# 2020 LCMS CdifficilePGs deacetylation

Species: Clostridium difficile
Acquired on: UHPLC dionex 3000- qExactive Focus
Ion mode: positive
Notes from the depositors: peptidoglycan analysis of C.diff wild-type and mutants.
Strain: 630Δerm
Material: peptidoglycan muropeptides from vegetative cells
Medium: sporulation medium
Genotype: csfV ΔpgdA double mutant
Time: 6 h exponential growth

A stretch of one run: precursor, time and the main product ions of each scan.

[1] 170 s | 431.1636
431.1635:501 350.8949:123 332.8851:174 270.9290:550 254.9237:28 252.9185:999 234.9073:106 228.0838:57 98.9846:52

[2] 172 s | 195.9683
195.9682:113 190.9629:299 180.0656:21 179.9908:72 178.9695:20 178.9224:31 177.9574:27 172.9523:999 168.0655:86 154.9416:408 152.0711:33 150.0553:55 140.0707:29 137.0346:43 136.9311:136 126.0551:28 122.0603:29 98.9846:707

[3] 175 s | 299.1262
276.8990:63 270.9283:174 258.8884:23 252.9184:183 243.0637:62 188.9976:83 188.0041:82 187.0011:999 153.0134:101 132.9348:74 130.9388:477 81.0704:21 57.0707:75

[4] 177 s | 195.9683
195.9685:107 193.0023:52 190.9629:333 180.0658:24 179.9906:71 178.9213:39 178.1227:23 174.9923:54 172.9523:999 170.1172:25 168.1019:24 168.0654:105 154.9416:358 152.1068:22 152.0706:39 150.0913:32 150.0549:58 140.0705:41 137.0345:54 136.9311:104 126.0551:29 124.0393:29 122.0602:39 98.9846:700 72.0815:22

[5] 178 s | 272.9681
272.9680:749 256.9931:25 256.9603:25 256.9104:47 255.9616:44 254.9575:739 254.9229:21 254.9173:21 236.9461:68 211.0124:26 194.0049:32 193.0020:592 190.9630:97 175.9946:43 174.9913:999 172.9523:368 156.9806:173 154.9415:250 136.9308:99

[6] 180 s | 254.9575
254.9547:54 238.9799:108 236.9416:27 229.1053:168 228.1018:999 211.0942:71 210.0914:385 193.0020:50 192.0656:36 183.1000:77 182.0965:485 176.9612:70 174.9913:100 172.9523:78 165.0701:26 156.9806:23 154.9415:44 136.9310:29 98.9845:37 71.0861:21 57.0706:26

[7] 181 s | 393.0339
294.9500:137 276.9399:437 275.0078:554 272.9684:999 254.9567:689 227.1999:70 193.0025:241 175.2104:74 174.9915:121 150.0256:73 121.8959:66 94.9902:55

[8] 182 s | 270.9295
270.9294:385 254.9576:999 252.9185:508 244.0967:21 242.9358:39 236.9467:78 234.9084:47 224.9244:24 193.0021:462 190.9628:108 174.9914:739 172.9523:468 156.9808:155 154.9416:303 136.9308:155

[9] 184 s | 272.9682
272.9681:630 256.9933:23 256.9104:28 255.9616:35 254.9575:628 236.9467:53 211.0124:20 194.0056:23 193.0021:674 190.9632:76 175.9948:37 174.9915:999 172.9524:300 156.9807:188 154.9417:181 136.9310:101

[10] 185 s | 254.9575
238.9804:49 238.9380:21 236.9400:39 229.1053:156 228.1019:999 215.9122:37 211.0946:71 210.0914:400 193.0026:36 192.0652:34 183.1002:71 182.0965:487 176.9614:84 174.9915:62 172.9520:35 154.9418:26 98.9847:36 69.0706:20

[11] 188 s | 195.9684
195.9683:95 193.0018:29 190.9629:330 180.0659:29 179.9908:57 178.9217:40 178.1226:28 174.9905:31 172.9523:999 168.1021:23 168.0655:114 154.9416:284 152.0708:44 150.0914:23 150.0550:65 140.0708:40 137.0345:61 136.9312:83 126.0552:27 122.0601:31 98.9846:612 72.0815:20

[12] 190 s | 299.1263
270.9281:67 252.9186:126 243.0637:34 188.9967:149 188.0044:92 187.0012:999 153.0135:98 132.9347:38 130.9387:506 57.0707:92
